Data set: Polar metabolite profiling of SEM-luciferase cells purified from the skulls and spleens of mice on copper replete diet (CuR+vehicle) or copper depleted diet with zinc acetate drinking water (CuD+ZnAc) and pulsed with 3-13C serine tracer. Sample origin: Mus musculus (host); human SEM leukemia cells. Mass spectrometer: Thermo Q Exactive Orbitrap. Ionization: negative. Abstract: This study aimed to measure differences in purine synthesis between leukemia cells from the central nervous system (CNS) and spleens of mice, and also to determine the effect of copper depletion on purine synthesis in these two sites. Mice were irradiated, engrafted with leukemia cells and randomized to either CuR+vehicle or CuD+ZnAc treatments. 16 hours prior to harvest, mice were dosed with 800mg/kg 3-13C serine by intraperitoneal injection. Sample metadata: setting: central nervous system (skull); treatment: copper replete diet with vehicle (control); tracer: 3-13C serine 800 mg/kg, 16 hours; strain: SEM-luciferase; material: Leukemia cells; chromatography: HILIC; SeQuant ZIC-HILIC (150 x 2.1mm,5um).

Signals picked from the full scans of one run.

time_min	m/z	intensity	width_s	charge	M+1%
5.55	146.083	9.6e5	17	-	-
5.55	191.040	7.2e5	16	-	-
5.55	218.104	6.0e5	33	-	-
5.55	233.977	4.4e5	20	-	-
5.57	390.039	2.8e6	20	-	-
5.57	288.042	2.5e6	6	-	-
5.57	257.971	2.3e6	9	-	-
5.57	408.048	1.2e6	13	-	-
5.57	307.049	1.1e6	14	-	-
5.57	283.988	1.0e6	36	-	-
5.57	110.025	9.3e5	104	-	-
5.57	364.054	9.3e5	7	-	-
5.57	425.005	9.0e5	18	-	-
5.57	537.010	8.1e5	35	-	-
5.57	187.042	6.4e5	13	-	-
5.57	84.332	3.1e5	29	-	-
5.59	395.009	1.3e6	48	-	-
5.59	127.004	1.3e6	25	-	-
5.59	172.026	1.3e6	24	-	-
5.59	144.002	1.0e6	23	-	-
5.59	394.762	9.7e5	32	-	-
5.59	395.180	9.2e5	9	-	-
5.59	100.012	6.1e5	22	-	-
5.59	257.873	4.2e5	9	-	-
5.59	178.044	3.6e5	10	-	-
5.61	128.072	1.1e6	18	-	-
5.61	280.068	7.6e5	17	-	-
5.61	212.018	4.4e5	8	-	-
5.62	555.023	1.5e6	50	-	-
5.62	136.994	3.3e5	9	-	-
5.64	112.012	9.3e5	7	-	-
5.64	605.005	8.8e5	21	-	-
5.64	139.986	5.9e5	7	-	-
5.64	243.063	5.3e5	36	-	-
5.64	353.976	5.2e5	21	-	-
5.64	818.597	4.9e5	12	-	-
5.66	693.130	4.8e5	36	-	-
5.66	102.056	4.4e5	13	-	-
5.68	395.175	1.1e6	50	-	-
5.68	726.997	2.8e5	24	-	-
5.72	87.885	3.4e6	7	-	-
5.72	139.990	2.5e6	29	-	-
5.72	276.017	1.9e6	79	-	-
5.74	121.030	1.5e6	78	-	-
5.74	169.997	3.4e5	8	-	-
5.74	179.996	3.3e5	12	-	-
5.74	214.010	3.2e5	7	-	-
5.76	410.961	4.5e5	8	-	-
5.76	256.974	3.5e5	21	-	-
5.76	166.015	3.2e5	8	-	-
5.78	99.007	4.4e5	52	-	-
5.78	174.002	2.8e5	7	-	-
5.80	418.944	5.6e5	9	-	-
5.80	96.009	4.9e5	78	-	-
5.80	472.945	4.7e5	5	-	-
5.80	273.006	3.9e5	24	-	-
5.80	112.004	3.8e5	23	-	-
5.80	84.332	3.4e5	15	-	-
5.80	234.970	2.9e5	7	-	-
5.80	198.015	2.8e5	20	-	-
5.80	217.084	2.1e5	14	-	-
5.82	363.998	2.9e6	79	-	-
5.84	153.993	5.8e5	23	-	-
5.84	135.971	3.8e5	17	-	-
5.86	151.981	1.2e6	24	-	-
5.86	120.070	7.5e5	5	-	-
5.86	258.093	3.8e5	16	-	-
5.86	139.023	3.2e5	16	-	-
5.87	97.041	3.3e5	14	-	-
5.87	399.961	2.4e5	8	-	-
5.87	98.994	2.3e5	17	-	-
5.89	83.025	8.3e5	22	-	-
5.89	115.077	4.8e5	33	-	-
5.89	532.964	4.2e5	22	-	-
5.91	834.906	7.8e5	28	-	-
5.91	394.749	6.2e5	10	-	-
5.93	165.077	9.7e5	26	-	-
5.93	306.968	7.0e5	24	-	-
5.93	156.002	4.8e5	26	-	-
5.95	122.086	3.0e6	25	-	-
5.95	106.996	1.7e6	10	-	-
5.95	584.979	1.6e6	44	1	27
5.95	196.059	2.5e5	6	-	-
5.97	141.017	3.2e6	43	-	-
5.97	127.004	1.1e6	12	-	-
5.97	300.018	4.4e5	29	-	-
5.97	292.032	3.7e5	16	-	-
5.97	129.031	2.4e5	6	-	-
5.97	136.992	2.3e5	11	-	-
5.99	117.075	2.6e6	25	-	-
5.99	129.039	6.1e5	11	-	-
5.99	144.067	2.0e5	6	-	-
6.01	101.025	3.2e6	8	-	-
6.01	124.994	6.4e5	20	-	-
6.01	143.108	4.9e5	100	-	-
6.01	98.025	4.1e5	70	-	-
6.01	88.107	2.5e5	13	-	-
6.03	418.944	4.4e5	9	-	-
6.03	262.989	3.2e5	6	-	-
6.03	185.057	2.6e5	10	-	-
6.03	115.053	2.4e5	9	-	-
6.05	363.039	2.6e6	14	-	-
6.05	120.070	2.2e6	24	-	-
6.05	760.970	2.1e6	77	1	36
6.05	367.991	1.9e6	11	-	-
6.05	287.042	1.5e6	14	-	-
6.05	488.993	1.1e6	8	-	-
6.05	523.076	9.0e5	11	-	-
6.05	247.027	8.4e5	9	-	-
6.05	588.992	7.9e5	14	-	-
6.05	173.027	7.7e5	9	-	-
6.05	362.043	6.7e5	13	-	-
6.05	142.051	6.6e5	8	-	-
6.05	257.993	5.9e5	6	-	-
6.05	774.966	5.2e5	7	-	-
6.05	338.074	4.9e5	10	-	-
6.05	158.015	4.6e5	8	-	-
6.05	154.004	4.1e5	7	-	-
6.05	356.148	4.0e5	14	-	-
6.05	719.039	3.9e5	10	-	-
6.05	351.962	3.8e5	9	-	-
6.05	230.049	3.6e5	5	-	-
6.05	115.040	3.2e5	10	-	-
6.05	152.985	3.1e5	13	-	-
6.07	275.022	4.0e6	10	-	-
6.07	187.098	3.8e6	11	1	15
6.07	159.011	2.0e6	9	-	-
6.07	366.998	1.9e6	13	-	-
6.07	116.036	1.6e6	14	-	-
6.07	317.020	1.6e6	10	-	-
6.07	203.037	1.4e6	8	-	-
6.07	274.026	9.4e5	10	-	-
6.07	382.966	8.8e5	23	-	-
6.07	447.060	8.6e5	10	-	-
6.07	785.159	8.0e5	11	-	-
6.07	256.095	7.6e5	13	-	-
6.07	74.025	6.4e5	20	-	-
6.07	291.009	6.4e5	11	-	-
6.07	359.003	5.8e5	11	-	-
6.07	556.026	5.4e5	8	-	-
6.07	190.045	5.3e5	11	-	-
6.07	180.034	5.1e5	11	-	-
6.07	315.037	5.0e5	10	-	-
6.07	293.033	5.0e5	10	-	-
6.07	215.068	4.7e5	10	-	-
6.07	201.114	4.6e5	9	-	-
6.07	154.981	4.6e5	50	-	-
6.07	175.014	4.1e5	11	-	-
6.07	202.041	3.1e5	7	-	-
6.07	218.104	3.0e5	11	-	-
6.07	301.022	2.5e5	8	-	-
6.09	257.971	1.0e6	15	-	-
6.09	378.972	8.0e5	21	-	-
6.09	378.989	7.3e5	13	-	-
6.09	394.917	5.4e5	10	-	-
6.09	407.066	4.8e5	9	-	-
6.09	377.055	4.6e5	14	-	-
6.09	568.983	3.5e5	10	-	-
6.09	776.964	3.0e5	5	-	-
6.09	305.971	2.8e5	11	-	-
6.10	390.038	3.2e6	11	-	-
6.10	127.004	2.5e6	16	-	-
6.10	548.970	1.4e6	9	1	32
6.10	137.025	1.2e6	14	-	-
6.10	167.035	1.1e6	13	-	-
6.10	391.573	1.1e6	10	-	-
6.10	782.951	6.6e5	10	-	-
6.10	406.994	6.0e5	9	-	-
6.10	389.055	5.7e5	13	-	-
6.10	112.041	4.4e5	10	-	-
6.10	173.057	4.3e5	11	-	-
6.10	389.014	4.1e5	11	-	-
6.10	226.019	4.1e5	14	-	-
6.10	348.964	3.8e5	9	-	-
6.10	375.039	3.8e5	7	-	-
6.10	124.989	3.0e5	7	-	-
6.10	246.024	2.6e5	11	-	-
6.12	518.965	1.7e6	11	-	-
6.12	207.052	1.5e6	26	-	-
6.12	288.919	1.4e6	25	-	-
6.12	319.049	1.2e6	11	-	-
6.12	387.823	1.2e6	13	-	-
6.12	316.740	1.1e6	6	-	-
6.12	557.020	8.9e5	8	-	-
6.12	318.933	8.9e5	7	-	-
6.12	137.036	6.0e5	30	-	-
6.12	155.010	5.5e5	9	-	-
6.12	200.057	5.4e5	14	-	-
6.12	699.013	4.7e5	10	-	-
6.12	172.023	4.4e5	11	-	-
6.12	171.067	4.2e5	10	-	-
6.12	292.012	3.6e5	7	-	-
6.12	345.065	3.6e5	9	-	-
6.12	124.988	3.6e5	30	-	-
6.14	126.905	3.0e6	13	-	-
6.14	286.920	2.7e6	30	-	-
6.14	165.997	2.0e6	11	-	-
6.14	187.073	1.4e6	13	-	-
6.14	142.015	1.1e6	16	-	-
6.14	784.157	1.1e6	14	-	-
6.14	386.975	9.7e5	10	-	-
6.14	203.057	9.2e5	13	-	-
6.14	389.821	6.8e5	10	-	-
6.14	135.971	3.6e5	48	-	-
6.14	319.069	2.7e5	9	-	-
6.16	120.999	3.3e6	11	-	-
6.16	333.048	2.5e6	13	1	18
6.16	150.002	2.3e6	9	-	-
6.16	254.016	2.2e6	15	-	-
6.16	167.005	2.0e6	10	-	-
6.16	241.021	2.0e6	11	-	-
6.16	245.040	1.7e6	9	-	-
6.16	275.042	1.7e6	20	-	-
6.16	151.027	1.4e6	11	-	-
6.16	153.020	1.4e6	6	-	-
6.16	373.024	1.4e6	15	-	-
6.16	503.050	8.6e5	13	-	-
6.16	236.006	8.1e5	14	-	-
6.16	231.052	7.8e5	20	-	-
6.16	335.063	7.7e5	16	-	-
6.16	123.015	7.6e5	13	-	-
6.16	203.020	7.3e5	10	-	-
6.16	242.079	6.5e5	11	-	-
6.16	477.071	6.2e5	17	-	-
6.16	278.014	5.8e5	9	-	-
6.16	381.971	5.8e5	17	-	-
6.16	126.987	5.7e5	18	-	-
6.16	152.036	4.9e5	71	-	-
6.16	237.062	4.1e5	17	-	-
6.16	157.015	4.0e5	40	-	-
6.18	219.052	2.0e6	16	-	-
6.18	423.061	1.1e6	15	-	-
6.18	197.031	1.1e6	9	-	-
6.18	296.477	1.1e6	11	-	-
6.18	219.015	1.0e6	39	-	-
6.18	608.977	8.5e5	10	-	-
6.18	187.026	8.3e5	15	-	-
6.18	189.022	7.5e5	11	-	-
6.18	274.482	6.6e5	13	-	-
6.18	345.025	5.8e5	14	-	-
6.18	953.333	5.0e5	15	-	-
6.18	465.071	4.4e5	8	-	-
6.18	302.137	4.2e5	13	-	-
6.18	294.994	4.0e5	48	-	-
6.18	156.031	3.2e5	33	-	-
6.18	129.056	3.1e5	46	-	-
6.18	405.049	3.0e5	7	-	-
6.18	372.028	2.9e5	7	-	-
6.18	223.083	2.7e5	8	-	-
6.20	380.988	3.1e6	23	1	16
6.20	476.162	1.6e6	17	2	62
6.20	287.059	1.4e6	14	-	-
6.20	593.962	1.2e6	15	-	-
6.20	397.043	6.8e5	11	-	-
6.20	286.063	4.2e5	8	-	-
6.22	115.004	3.8e6	14	-	-
6.22	87.009	3.3e6	10	-	-
6.22	247.047	9.0e5	25	-	-
6.22	379.980	7.3e5	25	-	-
6.22	215.838	6.5e5	15	-	-
6.22	573.094	5.2e5	14	-	-
6.22	343.067	4.8e5	18	-	-
6.22	163.077	4.1e5	59	-	-
6.22	422.064	3.6e5	11	-	-
6.24	112.988	3.6e6	52	-	-
6.24	265.057	3.3e6	14	1	14
6.24	168.078	3.2e6	14	-	-
6.24	159.030	2.2e6	20	-	-
6.24	153.020	1.8e6	18	-	-
6.24	216.016	1.4e6	33	-	-
6.24	401.059	9.7e5	23	-	-
6.24	193.036	8.0e5	11	-	-
6.24	261.076	7.6e5	11	-	-
6.24	100.041	6.4e5	42	-	-
6.24	143.035	5.8e5	31	-	-
6.24	112.012	5.6e5	45	-	-
6.24	125.900	5.4e5	24	-	-
6.24	206.992	5.4e5	25	-	-
6.24	679.020	5.1e5	17	-	-
6.24	199.171	4.9e5	75	-	-
6.24	319.988	4.5e5	16	-	-
6.24	155.035	3.8e5	5	-	-
6.24	344.987	3.7e5	13	-	-
6.24	435.080	3.4e5	10	-	-
6.24	341.197	2.5e5	36	-	-
6.26	85.030	3.4e6	49	-	-
6.26	460.080	2.0e6	21	-	-
6.26	260.055	1.2e6	17	-	-
6.26	335.017	8.5e5	40	-	-
6.26	261.048	8.4e5	15	-	-
6.26	221.083	7.1e5	75	-	-
6.26	241.036	6.7e5	21	-	-
6.26	464.119	6.4e5	11	-	-
6.26	253.034	5.8e5	17	-	-
6.26	292.032	5.8e5	34	-	-
6.26	180.059	4.7e5	5	-	-
6.26	433.064	3.9e5	23	-	-
6.26	478.089	3.1e5	23	-	-
6.26	191.011	3.1e5	13	-	-
6.26	393.069	2.7e5	9	-	-
6.28	113.025	1.9e6	29	-	-
6.28	469.086	1.7e6	18	1	18
6.28	458.904	1.3e6	26	-	-
6.28	109.041	8.5e5	8	-	-
6.28	106.041	8.3e5	26	-	-
6.28	182.996	7.3e5	22	-	-
6.28	277.038	7.0e5	15	-	-
6.28	279.037	6.2e5	8	-	-
6.28	217.036	6.2e5	34	-	-
6.28	144.031	5.2e5	51	-	-
6.28	179.036	4.3e5	17	-	-
6.28	370.060	4.3e5	21	-	-
6.28	210.034	4.0e5	24	-	-
6.28	108.004	3.5e5	37	-	-
6.28	164.029	3.3e5	11	-	-
6.28	201.002	3.2e5	11	-	-
6.28	181.064	2.4e5	8	-	-
6.30	151.062	3.8e6	16	-	-
6.30	531.118	3.5e6	15	1	18
6.30	141.020	2.8e6	30	-	-
6.30	453.090	2.3e6	20	1	19
6.30	169.015	2.2e6	18	-	-
6.30	374.079	2.0e6	10	-	-
6.30	218.036	1.9e6	9	-	-
6.30	293.052	1.4e6	21	-	-
6.30	149.046	1.1e6	14	-	-
6.30	186.087	1.0e6	15	-	-
6.30	189.091	1.0e6	10	-	-
6.30	545.114	9.3e5	10	-	-
6.30	85.005	9.1e5	11	-	-
6.30	530.122	8.9e5	14	-	-
6.30	233.048	8.7e5	11	-	-
6.30	163.041	8.3e5	13	-	-
6.30	487.096	8.3e5	18	-	-
6.30	457.061	6.4e5	17	-	-
6.30	208.062	5.2e5	13	-	-
6.30	183.988	4.7e5	18	-	-
6.30	383.124	3.3e5	8	-	-
6.30	376.067	2.0e5	10	-	-
6.31	243.052	3.2e6	25	1	13
6.31	245.044	2.9e6	17	-	-
6.31	277.057	2.6e6	25	1	15
6.31	202.049	2.1e6	14	-	-
6.31	183.030	1.2e6	22	-	-
6.31	212.076	1.1e6	38	-	-
6.31	297.047	8.3e5	11	-	-
6.31	323.044	7.8e5	15	-	-
6.31	115.077	5.7e5	29	-	-
6.31	194.992	5.6e5	39	-	-
6.31	119.051	4.3e5	11	-	-
6.31	547.112	4.0e5	16	-	-
6.31	246.006	3.3e5	10	-	-
6.31	319.021	3.3e5	22	-	-
6.31	283.045	3.3e5	8	-	-
6.31	181.015	3.2e5	22	-	-
6.31	108.992	2.8e5	14	-	-
6.31	366.972	2.7e5	8	-	-
6.33	347.027	9.4e5	34	-	-
6.33	820.576	7.1e5	59	-	-
6.33	114.937	6.9e5	37	-	-
6.33	125.025	6.7e5	39	-	-
6.33	125.901	5.9e5	11	-	-
6.33	118.999	4.6e5	24	-	-
6.33	298.157	4.3e5	64	-	-
6.33	128.011	4.1e5	20	-	-
6.33	193.012	4.0e5	11	-	-
6.33	207.013	3.8e5	52	-	-
6.33	136.992	3.7e5	39	-	-
6.33	115.040	3.7e5	15	-	-
6.33	265.074	3.4e5	7	-	-
6.33	451.075	3.3e5	18	-	-
6.33	218.023	3.0e5	13	-	-
6.33	391.071	3.0e5	11	-	-
6.35	157.124	1.0e6	72	-	-
6.35	215.020	7.8e5	14	-	-
6.35	437.075	3.5e5	10	-	-
6.37	242.177	1.4e6	68	-	-
6.37	593.119	6.7e5	10	-	-
6.37	458.042	5.3e5	14	-	-
6.37	216.979	5.2e5	9	-	-
6.37	171.068	4.6e5	11	-	-
6.37	207.031	4.4e5	31	-	-
6.37	116.935	3.8e5	25	-	-
6.37	276.073	3.7e5	23	-	-
6.37	139.998	2.7e5	9	-	-
6.39	201.041	3.3e6	43	-	-
6.39	212.024	1.2e6	14	-	-
6.39	479.087	1.1e6	26	-	-
6.39	378.135	6.8e5	15	-	-
6.39	269.213	6.1e5	59	-	-
6.39	251.078	4.2e5	36	-	-
6.39	223.047	3.9e5	31	-	-
6.39	213.002	3.5e5	37	-	-
6.39	341.173	3.3e5	15	-	-
6.39	223.025	3.2e5	24	-	-
6.39	241.218	2.8e5	22	-	-
6.41	297.154	2.6e6	68	-	-
6.41	196.029	2.9e5	26	-	-
6.43	283.265	2.3e6	71	-	-
6.43	199.026	5.2e5	37	-	-
